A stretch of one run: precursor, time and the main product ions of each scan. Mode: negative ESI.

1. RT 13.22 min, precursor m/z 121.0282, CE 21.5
(121.0282, 100)|(94.0285, 8)|(101.0809, 3)|(108.9655, 3)

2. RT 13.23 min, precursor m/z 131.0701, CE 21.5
(69.9030, 100)|(87.0437, 84)|(113.9250, 61)|(131.0700, 55)|(85.0642, 30)|(99.9241, 18)|(69.9072, 14)|(113.0227, 10)|(54.9152, 9)

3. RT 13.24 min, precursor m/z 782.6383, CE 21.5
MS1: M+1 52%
(722.6172, 100)

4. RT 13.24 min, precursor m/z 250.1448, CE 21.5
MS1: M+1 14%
(250.1447, 100)|(70.2699, 16)|(89.3829, 2)|(186.2470, 2)|(185.6794, 2)|(79.3689, 2)|(83.1352, 2)|(75.4361, 2)|(155.2229, 2)|(76.4795, 2)

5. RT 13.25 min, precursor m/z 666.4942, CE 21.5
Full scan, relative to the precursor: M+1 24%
(112.9842, 100)|(377.2089, 15)|(68.9942, 11)|(70.9580, 8)|(241.2178, 7)|(395.2208, 7)|(70.9621, 4)|(416.1807, 3)

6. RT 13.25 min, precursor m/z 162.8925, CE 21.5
(162.8924, 100)|(119.0486, 14)|(118.9912, 9)

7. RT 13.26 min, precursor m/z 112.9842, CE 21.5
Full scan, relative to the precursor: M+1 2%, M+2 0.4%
(68.9943, 100)|(112.9842, 11)

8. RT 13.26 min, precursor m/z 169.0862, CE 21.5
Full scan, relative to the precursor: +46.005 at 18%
(125.0958, 100)|(169.0858, 43)|(125.0599, 10)|(71.0487, 9)|(97.0645, 6)|(83.0490, 4)|(123.0284, 3)

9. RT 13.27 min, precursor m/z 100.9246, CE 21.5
(100.9246, 100)|(69.0875, 2)|(58.0892, 2)

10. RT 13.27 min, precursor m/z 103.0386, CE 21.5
(57.0331, 100)|(103.0385, 37)|(59.0486, 18)|(100.9244, 10)|(60.9353, 8)

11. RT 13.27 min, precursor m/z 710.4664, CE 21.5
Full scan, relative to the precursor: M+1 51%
(158.9744, 100)|(115.9193, 43)|(100.9322, 17)|(156.9800, 5)|(416.2271, 3)|(692.7496, 3)

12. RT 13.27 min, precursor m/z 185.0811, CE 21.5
(156.8938, 100)|(141.0909, 99)|(185.0811, 64)|(140.8988, 57)|(125.0960, 21)|(123.0804, 14)|(82.9487, 7)

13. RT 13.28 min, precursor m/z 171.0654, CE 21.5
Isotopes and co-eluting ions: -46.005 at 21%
(127.0752, 100)|(171.0654, 34)|(127.1116, 18)|(109.0640, 14)|(99.0800, 9)

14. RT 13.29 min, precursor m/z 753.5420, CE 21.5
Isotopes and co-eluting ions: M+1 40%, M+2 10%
(666.5099, 100)|(377.2099, 53)|(753.5416, 31)|(241.2170, 16)|(395.2202, 15)|(424.2853, 13)|(288.2924, 9)|(152.9947, 9)|(78.9576, 6)|(74.0585, 6)

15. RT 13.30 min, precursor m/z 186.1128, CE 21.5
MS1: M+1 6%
(186.1128, 100)|(125.0959, 65)|(68.9672, 45)|(68.9715, 14)|(158.8923, 11)|(142.8970, 8)|(142.0940, 3)|(80.0331, 2)|(122.1081, 2)|(90.0761, 2)

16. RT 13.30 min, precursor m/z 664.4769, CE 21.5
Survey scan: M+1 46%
(112.9842, 100)|(68.9943, 14)

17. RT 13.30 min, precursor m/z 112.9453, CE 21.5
(68.9942, 100)

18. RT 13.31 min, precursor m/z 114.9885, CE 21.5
(99.9243, 100)|(68.9942, 27)|(97.9299, 12)|(72.0439, 3)|(59.0123, 3)

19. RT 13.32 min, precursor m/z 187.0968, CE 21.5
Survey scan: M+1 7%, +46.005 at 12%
(187.0968, 100)|(125.0959, 53)|(158.8919, 8)|(159.8930, 8)|(143.8975, 7)|(70.8834, 6)|(142.8969, 5)|(126.0994, 4)|(169.0860, 4)|(99.9242, 3)|(143.1065, 2)

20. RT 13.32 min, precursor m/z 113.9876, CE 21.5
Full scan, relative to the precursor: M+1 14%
(68.9942, 100)|(69.9976, 80)|(113.9875, 19)|(97.9299, 12)|(95.0000, 4)|(59.0486, 3)

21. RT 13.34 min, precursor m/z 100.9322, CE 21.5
(100.9322, 100)|(87.0561, 1)

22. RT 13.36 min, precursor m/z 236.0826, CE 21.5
(178.0402, 100)|(176.0245, 79)|(91.9298, 30)|(236.0832, 24)|(103.9188, 23)|(174.0100, 22)|(64.8870, 17)|(103.9300, 14)|(112.9840, 14)|(59.9323, 12)

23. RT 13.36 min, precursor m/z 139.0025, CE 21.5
(139.0025, 100)|(111.0071, 80)|(75.9945, 22)|(74.9241, 21)

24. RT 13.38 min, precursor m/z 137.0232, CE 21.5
(93.0332, 100)|(137.0231, 89)|(108.0201, 20)

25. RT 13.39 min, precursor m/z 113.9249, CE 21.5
(113.9249, 100)|(68.9942, 82)|(69.9976, 74)|(97.9300, 10)

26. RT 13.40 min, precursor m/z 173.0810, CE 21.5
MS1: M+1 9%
(173.0809, 100)|(111.0802, 61)|(99.9242, 8)|(115.9194, 7)|(116.9272, 6)|(129.0910, 5)|(59.0123, 5)|(129.0541, 4)|(127.1114, 4)|(57.0328, 3)|(145.0864, 2)|(95.9822, 2)|(125.9225, 2)|(114.1509, 2)

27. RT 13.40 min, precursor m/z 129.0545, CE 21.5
(68.9725, 100)|(68.9682, 77)|(85.0282, 34)|(129.0545, 16)|(99.9247, 9)

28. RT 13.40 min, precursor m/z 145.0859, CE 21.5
(115.9194, 100)|(100.9322, 41)|(116.9193, 11)|(101.0593, 8)|(83.0487, 8)|(145.0856, 6)|(99.0802, 5)|(101.9321, 4)|(116.9272, 4)|(99.9242, 4)

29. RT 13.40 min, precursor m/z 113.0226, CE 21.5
(68.9942, 100)

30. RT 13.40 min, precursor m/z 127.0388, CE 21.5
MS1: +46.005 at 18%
(83.0487, 100)|(127.0385, 61)|(110.1281, 32)

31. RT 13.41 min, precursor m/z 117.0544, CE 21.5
(99.9243, 100)|(73.0280, 16)|(100.9245, 15)|(69.9796, 9)|(69.9839, 6)

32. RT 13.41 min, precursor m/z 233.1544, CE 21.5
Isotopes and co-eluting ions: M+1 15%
(233.1541, 100)|(188.9409, 2)|(159.0647, 2)|(83.0486, 1)|(97.0640, 1)|(176.9407, 1)

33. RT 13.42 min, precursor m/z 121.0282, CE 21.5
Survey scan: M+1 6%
(121.0282, 100)|(70.3419, 22)|(94.0281, 6)|(97.2680, 3)|(60.8813, 3)|(53.2822, 3)|(52.6409, 3)|(50.2923, 2)

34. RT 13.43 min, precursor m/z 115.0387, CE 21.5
(99.9243, 100)|(68.9943, 33)|(69.9050, 26)|(97.9299, 15)|(69.9008, 13)

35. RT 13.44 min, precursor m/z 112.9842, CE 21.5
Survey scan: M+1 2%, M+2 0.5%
(68.9942, 100)|(112.9842, 10)

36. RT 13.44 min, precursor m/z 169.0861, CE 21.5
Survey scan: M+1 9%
(125.0959, 100)|(169.0861, 47)|(125.0596, 9)|(71.0486, 7)|(123.0802, 5)|(141.0908, 4)|(53.0524, 3)

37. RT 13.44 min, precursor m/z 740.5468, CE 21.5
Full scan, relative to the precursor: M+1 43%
(740.5466, 100)|(288.2927, 51)|(241.2171, 20)|(152.9948, 5)|(377.2100, 4)|(469.2581, 4)|(280.2364, 2)|(451.2464, 2)|(277.2167, 2)|(279.2328, 2)

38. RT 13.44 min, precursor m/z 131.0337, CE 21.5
(87.0437, 100)|(113.9251, 94)|(131.0339, 50)|(85.0643, 29)|(99.9244, 22)|(59.0121, 17)|(77.0488, 9)

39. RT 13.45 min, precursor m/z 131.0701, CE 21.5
(87.0436, 100)|(113.9248, 94)|(131.0701, 70)|(85.0643, 40)|(99.9243, 32)|(113.0228, 16)|(107.8537, 12)|(57.9074, 11)|(50.8957, 10)

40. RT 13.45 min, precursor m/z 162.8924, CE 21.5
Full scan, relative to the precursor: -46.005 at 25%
(162.8925, 100)|(118.9912, 10)|(119.0490, 10)|(58.0027, 3)

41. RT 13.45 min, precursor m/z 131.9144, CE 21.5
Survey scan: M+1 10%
(115.9194, 100)|(99.9242, 7)|(100.9321, 7)

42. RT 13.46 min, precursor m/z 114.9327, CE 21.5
(114.9327, 100)|(99.9243, 67)|(68.9942, 31)|(97.9298, 11)

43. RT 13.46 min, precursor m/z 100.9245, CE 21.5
(100.9246, 100)|(54.8909, 2)

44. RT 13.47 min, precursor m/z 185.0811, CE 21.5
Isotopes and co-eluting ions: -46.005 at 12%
(141.0908, 100)|(156.8939, 78)|(185.0812, 67)|(140.8987, 60)|(125.0960, 18)|(123.0800, 17)|(66.8925, 7)

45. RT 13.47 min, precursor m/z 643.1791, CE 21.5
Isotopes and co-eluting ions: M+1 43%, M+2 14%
(158.9745, 100)|(115.9194, 54)|(100.9321, 19)|(281.9449, 7)|(241.7240, 6)

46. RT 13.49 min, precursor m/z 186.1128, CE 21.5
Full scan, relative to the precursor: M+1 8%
(186.1127, 100)|(125.0958, 65)|(158.8922, 9)|(142.8972, 6)|(59.0122, 3)|(169.0856, 2)|(175.9336, 2)|(115.9832, 2)

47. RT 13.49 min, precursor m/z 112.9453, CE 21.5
(68.9942, 100)

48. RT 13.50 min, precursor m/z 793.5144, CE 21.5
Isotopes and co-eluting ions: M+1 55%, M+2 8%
(793.5146, 100)|(219.1851, 2)|(791.6932, 1)|(175.0004, 1)|(68.8851, 1)|(131.9204, 1)|(99.0992, 1)|(339.7766, 1)

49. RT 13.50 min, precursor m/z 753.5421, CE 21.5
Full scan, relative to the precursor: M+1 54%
(666.5098, 100)|(377.2093, 54)|(753.5443, 27)|(241.2173, 18)|(395.2218, 17)|(288.2930, 13)|(424.2864, 13)|(152.9950, 8)|(78.9576, 7)|(74.0583, 6)|(219.1886, 4)|(277.2177, 4)|(125.0957, 3)

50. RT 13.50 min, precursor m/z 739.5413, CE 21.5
(739.5322, 100)|(279.2331, 74)|(280.2364, 58)|(287.2864, 38)|(241.2167, 19)|(288.2925, 10)|(277.2175, 9)|(278.2207, 8)|(152.9946, 6)|(477.2810, 6)|(281.2492, 5)|(377.2088, 4)|(476.2784, 3)|(282.2535, 3)

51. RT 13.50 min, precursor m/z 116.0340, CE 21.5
(99.9243, 100)|(100.9244, 4)|(73.0281, 4)

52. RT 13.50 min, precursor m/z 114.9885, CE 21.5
(99.9243, 100)|(68.9942, 33)|(97.9299, 9)|(114.9882, 3)

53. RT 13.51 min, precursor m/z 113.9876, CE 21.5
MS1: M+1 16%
(68.9942, 100)|(69.9976, 78)|(113.9877, 16)|(97.9299, 9)

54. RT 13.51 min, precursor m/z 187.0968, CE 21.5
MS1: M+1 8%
(187.0968, 100)|(125.0958, 45)|(159.8930, 10)|(158.8920, 9)|(143.8975, 6)|(142.8969, 4)|(126.0991, 3)|(169.0864, 2)|(99.9243, 1)|(143.1068, 1)

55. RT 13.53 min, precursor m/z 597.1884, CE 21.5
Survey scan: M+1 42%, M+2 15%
(158.9745, 100)|(115.9194, 45)|(100.9321, 20)|(112.9843, 16)|(483.4182, 8)|(435.2694, 8)|(520.7507, 7)|(225.2263, 7)|(445.1974, 7)

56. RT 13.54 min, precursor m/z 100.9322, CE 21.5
(100.9322, 100)|(70.9708, 1)|(57.0328, 1)

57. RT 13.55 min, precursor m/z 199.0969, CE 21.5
(199.0968, 100)|(155.1066, 84)|(156.8939, 57)|(166.8905, 33)|(137.0958, 28)|(155.0698, 20)|(96.9247, 18)|(152.9149, 17)|(110.9410, 15)|(119.8840, 13)|(79.8785, 13)|(82.9496, 11)|(83.9349, 11)

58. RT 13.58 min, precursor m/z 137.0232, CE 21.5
(137.0233, 100)|(93.0331, 83)|(71.0585, 56)|(57.9987, 11)

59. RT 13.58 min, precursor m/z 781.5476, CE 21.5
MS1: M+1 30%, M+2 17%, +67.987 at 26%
(781.5485, 100)|(269.2494, 14)|(511.2914, 10)|(295.2649, 9)|(277.2168, 8)|(278.2203, 8)|(296.2682, 7)|(279.2315, 5)|(721.6050, 3)|(349.0310, 2)|(406.4848, 2)|(436.7071, 2)|(483.2954, 2)|(217.1054, 2)

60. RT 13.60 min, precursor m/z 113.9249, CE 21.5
(113.9249, 100)|(68.9942, 75)|(69.9976, 64)|(69.9801, 15)|(97.9297, 14)

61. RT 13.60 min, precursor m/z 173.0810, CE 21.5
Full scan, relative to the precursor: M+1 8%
(173.0810, 100)|(111.0802, 50)|(99.9244, 11)|(116.9268, 10)|(115.9192, 9)|(59.0122, 6)|(129.0903, 4)|(129.0544, 4)|(129.9354, 3)|(131.0810, 2)|(100.9316, 2)|(145.0859, 2)|(112.0828, 2)|(134.0344, 2)

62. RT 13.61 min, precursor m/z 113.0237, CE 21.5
(68.9942, 100)

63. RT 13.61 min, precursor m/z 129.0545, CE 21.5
(85.0280, 100)|(129.0544, 56)|(99.9241, 46)|(52.9753, 21)

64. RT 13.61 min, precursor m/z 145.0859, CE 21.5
(115.9194, 100)|(100.9322, 54)|(116.9195, 10)|(101.9323, 6)|(83.0489, 6)|(101.0593, 5)|(99.9245, 5)|(116.9273, 5)|(145.0860, 4)|(99.0800, 3)

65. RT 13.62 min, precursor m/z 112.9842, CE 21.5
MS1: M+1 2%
(68.9942, 100)|(112.9842, 10)

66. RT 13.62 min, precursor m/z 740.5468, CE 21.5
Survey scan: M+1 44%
(740.5469, 100)|(288.2927, 60)|(241.2171, 23)|(152.9947, 6)|(377.2101, 5)|(469.2574, 3)|(451.2477, 3)

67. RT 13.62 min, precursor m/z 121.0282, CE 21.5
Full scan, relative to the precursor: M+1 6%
(121.0282, 100)|(94.0283, 7)|(68.0541, 2)

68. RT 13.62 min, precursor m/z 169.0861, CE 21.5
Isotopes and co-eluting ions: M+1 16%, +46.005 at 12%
(125.0959, 100)|(169.0860, 35)|(71.0485, 8)|(97.0643, 6)|(141.0904, 4)|(83.0488, 4)|(125.0593, 3)

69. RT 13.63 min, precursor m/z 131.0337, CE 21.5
(113.9248, 100)|(87.0437, 78)|(99.9242, 50)|(131.0337, 39)|(85.0645, 26)|(105.9752, 11)|(126.1302, 11)

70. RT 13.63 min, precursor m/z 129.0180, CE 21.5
(85.0281, 100)|(129.0180, 98)|(99.9244, 45)|(101.0231, 39)|(90.0128, 25)

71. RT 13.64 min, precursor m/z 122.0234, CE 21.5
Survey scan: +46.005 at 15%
(122.0234, 100)|(94.0285, 34)|(71.0590, 13)|(71.0632, 10)

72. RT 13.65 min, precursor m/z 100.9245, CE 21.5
(100.9246, 100)|(68.9312, 21)|(68.9270, 14)

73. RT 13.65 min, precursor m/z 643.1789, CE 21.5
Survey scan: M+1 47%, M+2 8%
(158.9744, 100)|(115.9194, 47)|(100.9322, 22)|(240.9539, 4)|(573.8349, 3)|(603.0098, 3)|(189.8347, 3)|(456.6955, 3)

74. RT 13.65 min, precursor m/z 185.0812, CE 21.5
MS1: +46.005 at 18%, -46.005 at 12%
(141.0909, 100)|(156.8938, 83)|(185.0809, 65)|(140.8986, 53)|(125.0956, 37)|(123.0803, 14)|(141.0550, 8)|(59.0124, 7)|(141.1774, 7)

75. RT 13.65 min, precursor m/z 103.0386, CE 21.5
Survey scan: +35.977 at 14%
(57.0331, 100)|(103.0386, 38)|(100.9246, 36)|(59.0486, 20)|(99.9244, 18)

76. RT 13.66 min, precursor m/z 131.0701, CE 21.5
(113.9248, 100)|(87.0437, 61)|(131.0702, 46)|(99.9241, 45)|(85.0645, 15)|(98.9377, 8)

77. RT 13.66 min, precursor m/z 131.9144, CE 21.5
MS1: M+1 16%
(115.9193, 100)|(99.9243, 6)|(100.9322, 6)

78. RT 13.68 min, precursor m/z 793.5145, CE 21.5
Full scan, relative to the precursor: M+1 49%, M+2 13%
(793.5146, 100)|(88.1709, 5)|(70.4353, 3)|(133.0716, 1)

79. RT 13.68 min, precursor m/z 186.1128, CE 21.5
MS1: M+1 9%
(186.1127, 100)|(125.0960, 58)|(158.8924, 16)|(142.8969, 9)|(176.2158, 2)|(142.0935, 2)|(115.9809, 2)|(136.8958, 2)

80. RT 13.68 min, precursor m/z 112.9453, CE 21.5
(68.9942, 100)

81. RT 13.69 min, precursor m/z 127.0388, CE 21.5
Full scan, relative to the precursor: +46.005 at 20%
(71.0093, 100)|(83.0489, 80)|(127.0389, 48)|(63.9029, 20)|(67.0654, 17)

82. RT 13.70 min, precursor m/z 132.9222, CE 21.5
(115.9194, 100)|(132.9222, 20)|(100.9321, 8)|(116.9197, 5)

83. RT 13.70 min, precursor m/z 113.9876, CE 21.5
(68.9942, 100)|(69.9976, 94)|(97.9299, 20)|(113.9877, 18)|(70.0284, 3)

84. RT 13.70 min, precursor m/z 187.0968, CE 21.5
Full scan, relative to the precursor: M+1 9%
(187.0969, 100)|(125.0959, 49)|(159.8930, 12)|(158.8921, 11)|(143.8978, 7)|(142.8966, 6)|(99.9244, 2)|(126.0994, 2)|(115.9194, 2)|(59.0122, 2)

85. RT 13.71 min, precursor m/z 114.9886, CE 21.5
(99.9244, 100)|(68.9943, 22)|(97.9300, 9)

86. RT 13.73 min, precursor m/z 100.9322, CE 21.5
(100.9322, 100)|(99.9244, 35)|(100.9246, 33)|(101.0233, 1)|(100.8995, 1)

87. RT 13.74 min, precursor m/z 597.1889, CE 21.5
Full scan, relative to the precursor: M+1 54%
(158.9744, 100)|(115.9194, 42)|(70.9926, 18)|(100.9321, 17)|(112.9843, 13)|(103.8520, 4)|(182.8195, 4)

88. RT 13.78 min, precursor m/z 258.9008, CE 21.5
(200.8582, 100)|(70.8863, 6)|(99.9241, 6)

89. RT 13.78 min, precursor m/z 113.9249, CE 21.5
(113.9249, 100)|(68.9943, 93)|(69.9976, 78)|(97.9301, 13)

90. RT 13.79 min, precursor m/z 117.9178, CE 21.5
(99.9243, 100)|(117.9178, 45)|(100.9245, 14)|(101.9226, 5)

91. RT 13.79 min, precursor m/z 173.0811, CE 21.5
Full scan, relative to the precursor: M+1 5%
(173.0809, 100)|(111.0802, 63)|(116.9274, 15)|(115.9192, 12)|(70.9012, 11)|(99.9243, 9)|(59.0122, 6)|(127.1115, 5)|(100.9321, 5)|(70.9053, 4)|(129.0911, 4)|(129.8783, 4)|(129.0545, 3)|(83.0492, 2)

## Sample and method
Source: Solanum lycopersicum
Acquired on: Thermo Q Exactive Plus Orbitrap
Sample: treatment: control (no waterlogging); strain: Moneymaker; method: C30 reversed phase, negative mode; material: roots; extract: isopropanol/chloroform/methanol lipid extraction
Title: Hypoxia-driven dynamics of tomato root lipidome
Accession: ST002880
